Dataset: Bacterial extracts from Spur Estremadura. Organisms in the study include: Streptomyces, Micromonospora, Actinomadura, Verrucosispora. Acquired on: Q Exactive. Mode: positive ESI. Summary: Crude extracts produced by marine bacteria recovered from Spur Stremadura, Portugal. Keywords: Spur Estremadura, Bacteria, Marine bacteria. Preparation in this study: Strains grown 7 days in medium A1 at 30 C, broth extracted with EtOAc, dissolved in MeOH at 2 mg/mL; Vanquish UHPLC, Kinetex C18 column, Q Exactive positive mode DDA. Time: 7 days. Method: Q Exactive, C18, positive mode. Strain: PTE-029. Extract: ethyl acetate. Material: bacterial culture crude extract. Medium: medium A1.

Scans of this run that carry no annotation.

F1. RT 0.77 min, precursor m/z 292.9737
87.0448;27
90.9771;36
118.0865;435
122.0715;33
156.9985;661
178.9803;194
181.0097;999
207.9916;133
209.1286;22
223.9864;20
224.9859;67
251.9813;43
257.1481;33
265.0436;29

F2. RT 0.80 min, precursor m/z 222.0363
85.0765;21
87.0446;999
110.0603;28
121.0654;32
141.0659;30
162.0911;53
162.1275;38
163.1231;20
164.1067;41
171.0251;143
175.0751;37
178.1338;138
181.0097;109
189.0356;254
199.0200;316
204.1001;66
204.1381;146
217.0306;136

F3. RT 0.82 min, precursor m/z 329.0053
98.9846;999
122.0716;23
137.0457;44
150.0775;39
150.0913;101
152.0568;23
159.0276;21
164.0932;116
174.9922;111
176.9896;55
180.0882;75
192.9805;51
208.9756;56
234.9898;20
252.9971;22
283.0120;116
329.0073;42

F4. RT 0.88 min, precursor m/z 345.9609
98.9846;606
159.0272;44
164.0935;59
167.0921;101
174.9918;141
176.9892;81
210.0609;43
225.9670;77
228.9548;179
234.9408;183
245.0211;46
252.9971;70
274.9049;42
295.9827;45
300.9628;999
313.9501;82
317.9670;135
345.9617;237

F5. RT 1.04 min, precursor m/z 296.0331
97.0765;39
125.0712;69
152.0567;37
153.0405;32
153.0656;33
159.0277;216
160.0323;134
164.0930;89
197.0009;49
211.0163;536
211.1439;23
227.0112;343
229.0269;999
245.0218;241
255.0058;487
273.0166;946
278.0859;32

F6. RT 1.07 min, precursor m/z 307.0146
84.0449;861
170.9579;43
171.0139;186
177.0637;109
181.0093;497
196.9848;48
198.9805;127
214.9952;96
216.9901;225
224.9791;115
241.9859;39
242.9895;66
253.8803;87
255.8800;93
265.9586;114
282.0168;153
284.0311;75
307.0121;999

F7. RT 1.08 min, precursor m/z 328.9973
90.9771;21
98.9846;999
156.9987;21
174.9921;138
176.9892;67
252.9974;20
264.8721;36
264.9871;25
328.9941;347

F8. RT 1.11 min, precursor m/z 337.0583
125.0718;41
144.0479;27
159.0277;597
183.0082;28
187.0228;203
201.0183;168
211.0165;331
219.0298;48
227.0114;198
229.0274;515
245.0208;84
255.0062;589
273.0166;999
273.0594;78
291.0408;85
296.0330;30
309.0504;101
337.0573;181

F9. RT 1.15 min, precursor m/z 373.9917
76.1051;55
76.1090;86
98.9844;137
144.0480;55
155.0820;59
245.9562;80
248.9568;472
256.9853;99
263.9681;100
271.9957;90
327.9886;71
328.9940;999
331.0038;61
345.9973;539
350.8779;63
352.0460;131
372.0536;61
373.9933;282

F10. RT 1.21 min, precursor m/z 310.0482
100.0762;37
111.0920;37
139.0868;77
164.0926;30
195.0219;45
211.0159;32
216.9898;23
217.9921;33
225.0320;643
241.0044;32
241.0267;302
243.0425;999
259.0375;187
266.0570;21
269.0218;593
269.0711;30
287.0322;900

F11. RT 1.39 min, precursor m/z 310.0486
111.0917;26
139.0866;94
146.0450;35
151.0861;29
172.0054;33
195.0216;49
211.0166;48
223.0177;38
225.0318;656
239.0109;35
241.0270;356
243.0425;999
257.0230;24
259.0375;170
269.0217;712
269.0928;68
287.0322;876
310.0511;26

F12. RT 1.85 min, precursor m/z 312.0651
150.0781;101
153.1019;37
170.9853;39
186.9817;32
188.9962;50
200.9963;56
213.0331;31
219.0056;49
227.0480;343
241.0265;36
243.0427;297
245.0333;37
245.0583;666
245.0825;40
247.9048;28
261.0532;204
271.0372;293
289.0479;999

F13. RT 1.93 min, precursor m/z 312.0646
150.0773;42
151.0616;34
153.1021;24
156.9692;30
170.9846;33
186.9795;77
188.9952;53
199.0522;26
204.9906;94
219.0064;30
227.0475;275
241.0261;32
243.0427;317
245.0583;698
261.0528;182
271.0373;257
289.0480;999
312.0642;22

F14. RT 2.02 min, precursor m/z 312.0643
117.9587;28
156.9693;46
170.9852;47
186.9799;68
188.9958;75
204.9908;119
225.0320;25
227.0474;259
241.0271;35
243.0425;229
245.0582;659
261.0526;144
271.0370;261
289.0479;999

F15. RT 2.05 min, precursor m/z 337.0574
84.9602;476
132.9584;150
158.9738;107
160.9534;79
174.9683;174
186.9688;335
198.9686;240
202.9637;87
216.9784;211
220.9738;168
227.0700;81
231.0317;112
234.9900;340
245.0804;213
263.0909;90
273.0753;999
291.0522;137
291.0858;498

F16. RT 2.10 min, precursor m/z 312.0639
117.9586;22
156.9693;31
170.9843;45
186.0211;26
186.9799;64
188.9955;40
200.9958;23
202.9749;21
204.9906;83
215.0117;23
227.0474;286
241.0260;75
243.0424;280
245.0329;28
245.0583;674
261.0532;146
271.0371;230
289.0480;999

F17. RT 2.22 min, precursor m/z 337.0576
84.9602;622
132.9583;180
144.9582;92
158.9738;121
174.9689;191
186.9688;358
198.9688;231
216.9788;152
220.9745;123
227.0707;83
231.0311;113
234.9899;282
245.0810;240
263.0908;133
273.0756;999
291.0524;150
291.0860;520
309.0625;89

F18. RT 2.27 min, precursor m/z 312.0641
156.9700;26
173.0007;50
186.9809;20
197.0010;21
200.9951;54
225.0331;25
227.0474;256
241.0267;110
243.0424;240
245.0582;674
261.0531;160
271.0372;235
289.0479;999
312.0653;27

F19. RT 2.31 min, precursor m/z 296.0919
84.9602;999
90.9771;155
96.0446;68
102.9707;103
164.0927;167
213.9658;38
226.8939;48
227.0698;80
229.0263;88
231.9785;50
245.0813;343
263.0918;235
273.0176;65
273.0755;771
291.0863;436

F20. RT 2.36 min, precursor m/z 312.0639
156.9703;43
173.0015;43
180.0890;35
181.0727;68
186.0211;36
197.0002;32
200.9965;59
207.0518;26
224.0781;40
225.0329;28
227.0474;285
241.0267;125
243.0425;274
245.0583;716
261.0526;135
271.0371;237
289.0479;999
312.0656;35

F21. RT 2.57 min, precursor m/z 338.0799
79.9556;32
84.9602;59
141.9944;51
167.1179;48
227.0119;101
253.0630;647
267.0417;53
269.0588;240
271.0735;999
287.0687;133
297.0517;631
297.0798;48
315.0332;46
315.0632;974

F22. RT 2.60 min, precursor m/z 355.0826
76.1016;27
76.1053;27
90.9771;249
153.0653;23
158.9638;60
164.0930;27
210.0083;94
226.0035;50
228.0183;23
252.9910;39
253.9982;999
271.0009;39
272.0089;121
281.0233;26
296.0451;41
314.0559;177
332.0661;122

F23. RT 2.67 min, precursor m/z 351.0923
90.9771;940
144.1360;23
145.1901;22
158.0600;39
197.1277;40
198.0380;34
199.0452;222
219.1127;190
249.0606;24
265.1857;69
283.0818;22
283.1051;980
305.0870;999
310.0851;45
326.1665;28
328.0729;27

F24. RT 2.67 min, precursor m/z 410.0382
82.9447;36
122.0714;39
138.1228;40
175.0468;53
176.1045;152
197.1277;90
213.9170;54
219.1102;999
247.9652;44
382.0423;109

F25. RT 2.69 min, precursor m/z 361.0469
85.0288;25
137.0460;43
151.0978;46
181.0763;79
199.0864;293
209.0011;93
227.0113;31
249.0624;22
315.0430;45
317.0578;55
333.0532;999
361.0479;153

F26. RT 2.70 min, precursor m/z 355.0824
90.9770;48
138.0912;30
153.0657;20
153.1149;23
154.0736;24
169.9898;42
210.0085;112
226.0032;70
228.0188;47
252.9916;25
253.9983;999
271.0009;23
272.0087;164
296.0453;112
314.0559;142
332.0661;109

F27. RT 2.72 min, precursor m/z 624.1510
85.0254;35
129.0313;353
146.8505;31
176.0557;999
191.0421;36
201.2251;30
219.1101;82
274.9612;54
275.9811;202
282.0981;161
283.1056;55
293.9906;397
321.9865;130
382.0226;195
400.0320;51
428.0287;185
446.0382;75
596.1547;35

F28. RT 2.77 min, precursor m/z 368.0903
84.9602;43
209.1288;48
224.9958;121
243.0056;81
245.0209;70
253.0624;41
281.0570;176
283.0423;41
283.0737;415
297.0521;64
299.0657;547
301.0842;536
309.0538;61
317.0749;61
317.1064;43
327.0634;999
345.0739;868
368.0905;49

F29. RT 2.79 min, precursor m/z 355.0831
90.9772;36
153.0657;24
154.0729;32
169.9900;32
188.0013;30
210.0089;90
226.0029;72
228.0187;44
252.9909;37
253.9983;999
272.0083;151
296.0449;102
314.0567;114
332.0685;93

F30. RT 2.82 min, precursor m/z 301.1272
111.0443;37
130.0652;761
155.0450;26
169.0759;50
170.0599;265
185.0712;37
187.0864;55
211.0864;134
214.0977;38
235.0870;30
239.0813;251
242.0922;74
247.0861;44
256.1157;158
260.1184;110
265.0968;45
283.1075;999
284.1029;632

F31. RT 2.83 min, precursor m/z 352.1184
84.9603;518
90.9770;24
102.9708;55
136.0618;31
220.1191;114
265.0867;32
283.0965;158
287.0899;25
288.0947;46
301.1068;480
306.0990;31
311.0909;164
319.1175;142
329.1021;999
347.1123;328
352.1185;50

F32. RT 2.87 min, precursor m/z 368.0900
185.0007;60
203.0110;31
209.1283;32
211.0164;65
240.9904;62
257.0216;69
271.0008;35
281.0581;90
283.0736;500
297.0530;176
299.0326;49
299.0683;507
301.0842;710
304.0659;34
317.0784;100
327.0634;999
345.0740;932
368.0885;48

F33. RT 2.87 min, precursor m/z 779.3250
259.1157;41
281.0570;73
283.0735;259
297.0528;82
299.0685;297
301.0842;290
317.0771;50
326.0591;48
327.0633;655
344.0688;89
345.0740;728
368.0907;27
489.1792;36
507.1897;999
524.1936;118
525.1998;962
548.2152;31
553.1974;164

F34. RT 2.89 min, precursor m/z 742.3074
173.9611;74
185.9609;94
215.9719;40
230.0235;74
296.0095;74
299.0681;103
340.0712;878
341.0792;999
352.0715;75
353.0790;570
358.0818;174
359.0908;70
366.0879;109
370.0811;57
371.0902;87
401.1007;53
402.0714;53
516.1768;45

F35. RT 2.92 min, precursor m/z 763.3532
84.9602;96
283.0960;87
301.1069;274
311.0912;259
319.1183;59
329.1017;999
347.1124;239
352.1192;22
509.2283;20
537.2223;159

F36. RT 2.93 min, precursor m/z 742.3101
173.9609;61
185.9612;93
230.0243;54
296.0096;47
299.0688;118
340.0714;793
341.0793;999
352.0717;63
353.0790;515
358.0807;137
359.0890;54
366.0869;139
370.0800;76
371.0893;78
396.1333;47
402.0694;42
442.1025;37
516.1741;56

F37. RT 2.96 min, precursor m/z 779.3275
281.0574;51
283.0442;25
283.0737;117
299.0685;262
301.0849;197
326.0544;45
327.0301;36
327.0635;379
344.0618;33
345.0739;324
398.1795;29
489.1769;70
507.1181;56
507.1894;999
523.1935;28
524.1955;60
525.1985;518
553.1902;59

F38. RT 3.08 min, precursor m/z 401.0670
165.9711;71
179.9869;81
239.9822;69
240.9904;102
268.9856;57
285.0346;62
286.0396;288
288.0195;121
289.0264;109
304.0149;68
304.0511;112
314.0344;973
316.0138;279
317.0219;64
318.0292;289
332.0457;355
360.0400;749
378.0507;999

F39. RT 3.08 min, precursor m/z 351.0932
90.9771;548
214.0319;37
283.1051;999
287.0915;42
305.0866;430

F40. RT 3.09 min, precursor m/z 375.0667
151.0975;271
196.0648;166
240.9907;137
242.9868;78
271.0164;90
286.0400;141
288.0195;146
289.0268;189
290.0123;304
291.0221;72
304.0499;315
306.0459;999
308.0249;138
314.0342;695
318.0295;487
334.0404;199
352.0515;799
375.0647;142

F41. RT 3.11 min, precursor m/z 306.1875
86.0603;17
120.0809;42
128.0817;18
130.0650;16
131.0686;22
166.0971;19
169.0755;11
179.1178;42
191.1177;33
215.1177;19
250.1660;571
261.1231;130
265.1154;27
289.1364;19
306.1921;999

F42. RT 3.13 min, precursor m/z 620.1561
256.9865;30
314.0349;118
315.0423;25
318.0291;28
329.0428;26
332.0527;64
333.0531;240
348.0403;43
360.0511;57
366.0507;55
375.0505;73
382.0843;53
399.0860;32
400.0954;37
483.0938;87
531.1414;52
574.1508;999
592.1589;68

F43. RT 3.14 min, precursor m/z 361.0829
110.0715;641
123.0792;431
124.0870;999
221.1394;31
249.1344;21
253.1115;22
282.1141;54
333.0528;47
361.0812;53

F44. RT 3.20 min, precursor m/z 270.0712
90.9771;182
164.0927;28
202.0838;999
211.9935;27
224.0657;679
233.0135;26
251.0236;53

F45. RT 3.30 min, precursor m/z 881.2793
315.0412;78
317.0578;47
332.0579;23
333.0531;999
334.0563;23
360.0462;22
361.0481;542
366.0510;22
575.1588;161

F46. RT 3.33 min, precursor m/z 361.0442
110.0716;634
123.0793;470
124.0871;999
221.1398;40
251.1370;27
281.1069;27
282.1139;46
297.1289;38
315.0427;45
315.1405;21
317.0566;44
333.0531;775
361.0475;64

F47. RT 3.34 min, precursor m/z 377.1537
84.9602;301
102.9705;24
216.0878;663
267.1015;52
285.1119;166
295.0955;102
303.1225;92
313.1068;999
331.1174;322
336.1229;41
345.1304;192
377.1556;242

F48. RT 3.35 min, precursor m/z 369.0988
90.9771;42
153.0662;21
154.0737;26
210.0086;129
226.0035;76
228.0191;62
253.9982;999
272.0088;126
282.0663;28
310.0605;24
328.0714;104
346.0822;56

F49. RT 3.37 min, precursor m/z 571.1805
109.0500;124
129.0311;381
141.0399;36
142.0390;142
208.9746;28
215.0916;999
233.1257;45
315.0412;33
317.0580;35
333.0536;946
361.0163;140
361.0484;250
379.0323;44
525.1781;74
543.1633;54

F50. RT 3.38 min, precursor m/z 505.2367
84.9603;322
102.9705;50
121.0650;50
238.0155;86
239.0180;51
249.0398;69
250.0543;44
266.0471;939
267.0500;891
267.0989;55
285.1121;172
294.0418;369
295.0450;396
295.0967;123
303.1225;150
313.1066;999
331.1175;334
459.1728;41

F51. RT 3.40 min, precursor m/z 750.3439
154.0738;132
246.0108;84
253.9986;217
278.0716;72
282.0668;49
285.0703;52
302.0724;70
303.0790;199
330.0671;133
348.0773;392
352.1309;61
354.1266;132
396.1205;64
437.1288;75
492.2035;57
494.1991;57
512.2086;999
540.2010;91

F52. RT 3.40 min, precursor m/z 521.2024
205.9899;113
219.9813;258
237.9925;138
247.0288;90
261.1232;177
263.0232;86
265.0403;170
266.0471;181
267.0790;387
281.0598;86
283.0732;131
285.0894;496
293.0330;122
294.0415;117
311.0692;621
329.0793;769
475.2006;98
493.2107;999

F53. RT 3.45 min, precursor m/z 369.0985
90.9770;46
121.0650;44
122.0681;23
154.0735;24
194.1170;28
195.1210;27
210.0085;138
226.0034;97
228.0191;53
253.9982;999
272.0089;116
282.0657;26
310.0602;24
328.0714;96
346.0823;44

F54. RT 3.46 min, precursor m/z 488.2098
86.0970;48
136.0756;73
137.0798;33
211.1441;397
212.1475;266
232.0641;48
249.1604;32
250.0749;735
266.0470;45
267.0503;53
268.0855;369
277.1546;72
278.0699;999
278.1564;109
295.0454;23
295.1163;22
295.1521;41
296.0804;199

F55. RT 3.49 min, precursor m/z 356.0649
154.0734;220
210.0084;148
211.1443;108
226.0037;203
228.0187;68
240.9904;46
242.0347;51
253.9983;999
267.0054;53
271.0380;102
272.0088;184
278.0359;48
282.0657;73
285.0545;163
296.0464;82
315.1089;133
333.0766;56
356.0659;136

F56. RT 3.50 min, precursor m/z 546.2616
84.9602;215
267.1019;36
285.1119;167
295.0957;80
303.1224;100
313.1068;999
331.1175;368
336.1223;34
505.2333;72

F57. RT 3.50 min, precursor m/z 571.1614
76.1036;34
76.1070;21
109.0501;132
129.0312;414
141.0396;32
142.0389;196
215.0916;999
216.0997;22
233.1261;28
333.0537;78
333.1121;249
345.0334;20
351.1222;161
361.0196;243
361.1062;160
379.0331;47
379.1178;45
543.1625;41

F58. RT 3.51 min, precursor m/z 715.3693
84.9603;141
267.1017;32
285.1121;134
295.0961;111
303.1228;68
313.1069;999
331.1175;299
336.1230;34
505.2332;148
523.2426;23

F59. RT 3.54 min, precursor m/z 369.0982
90.9771;69
154.0738;25
158.9639;25
210.0085;112
226.0034;96
228.0193;46
253.9983;999
272.0090;104
282.0658;23
328.0715;85
346.0818;46

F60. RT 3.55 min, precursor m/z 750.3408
124.0760;93
154.0736;182
227.9997;44
246.0103;46
253.9981;206
282.0664;59
303.0816;68
330.0662;123
348.0782;280
354.1276;87
396.1239;100
431.1377;51
449.1472;97
451.1445;49
474.1918;69
494.1972;44
512.2090;999
540.2060;68

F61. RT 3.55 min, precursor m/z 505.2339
84.9602;296
177.9756;21
211.1439;45
227.1979;23
249.0894;27
251.2273;21
266.0479;34
267.0513;40
267.1024;50
285.1119;225
295.0971;70
300.8157;22
303.1219;126
313.1067;999
331.1175;309
336.1237;39
421.8725;22
437.0812;25

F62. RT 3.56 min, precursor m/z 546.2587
84.9602;204
102.9704;23
267.1013;36
285.1120;151
295.0958;81
303.1224;98
313.1068;999
331.1173;322
336.1245;32
505.2332;69

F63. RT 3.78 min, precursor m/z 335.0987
89.0602;49
90.9771;881
133.0859;38
147.0916;41
198.0379;26
266.0460;32
267.1102;999
289.0921;418

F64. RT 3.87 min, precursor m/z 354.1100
90.9773;31
105.0704;36
144.0445;43
145.0481;31
186.0212;41
195.1488;106
199.0163;53
243.0438;52
248.9018;36
267.0161;48
269.0945;304
283.0745;95
285.0889;232
287.1050;545
296.1543;39
303.1002;71
313.0826;314
331.0949;999

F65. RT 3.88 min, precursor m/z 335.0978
90.9772;870
130.0656;28
137.0455;26
144.0469;25
198.0377;33
213.0904;32
266.0483;21
267.1103;999
272.1280;27
289.0597;24
289.0922;422

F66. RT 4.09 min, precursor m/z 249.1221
84.9603;30
105.0703;25
121.0650;591
138.0914;999
181.0236;127
208.1332;606
226.0452;21
249.1207;555

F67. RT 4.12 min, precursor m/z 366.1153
80.9484;26
90.9771;999
132.0444;20
146.0598;76
298.1273;176
320.1091;277

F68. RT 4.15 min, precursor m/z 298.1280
108.0447;44
116.1076;44
151.0072;48
159.0682;54
169.0177;95
169.0768;49
187.0281;68
189.9942;98
193.0176;67
211.0278;999
225.1033;59
229.0382;741
230.1152;110
234.0436;401
252.0541;203
253.0971;140
257.1268;58
298.1254;92

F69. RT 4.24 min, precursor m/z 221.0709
90.9771;48
93.0702;16
121.0650;516
128.0707;11
138.0913;153
148.0757;22
180.1019;175
221.0709;999

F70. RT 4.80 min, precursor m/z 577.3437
81.0455;80
110.0716;552
115.0219;148
122.0713;748
123.0793;452
124.0871;837
139.0983;125
144.0481;112
149.0822;999
154.0439;115
167.0927;519
265.1122;150
277.2166;131
281.1070;194
283.1232;201
304.3621;84
559.3309;752
577.3397;128

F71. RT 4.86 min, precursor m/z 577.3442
81.0454;96
110.0716;483
115.0214;157
122.0715;675
123.0793;498
124.0871;824
139.0983;133
144.0486;81
149.0822;999
154.0441;100
167.0926;470
265.1119;134
277.2162;175
281.1066;183
283.1223;195
398.3433;197
559.3310;684
577.3375;259

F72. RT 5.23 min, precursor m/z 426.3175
87.0446;999
145.1011;21
205.1433;325
213.1637;28
241.1950;21
319.2415;27
337.2521;47
355.2629;493
373.2733;110

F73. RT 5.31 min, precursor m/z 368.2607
85.0653;37
150.0913;231
203.1429;36
215.1430;90
219.1743;999
223.1478;66
229.1586;29
279.2107;88
297.2210;228
315.2318;147
333.2416;63
368.2583;42

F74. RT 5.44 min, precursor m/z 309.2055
93.0704;90
105.0701;141
119.0857;259
121.0652;137
123.0808;131
131.0493;329
133.0650;231
133.1012;158
161.0961;196
173.1324;119
192.1018;92
245.1899;217
255.1746;132
263.2002;123
268.1336;151
273.1847;999
291.1954;442
309.2028;543
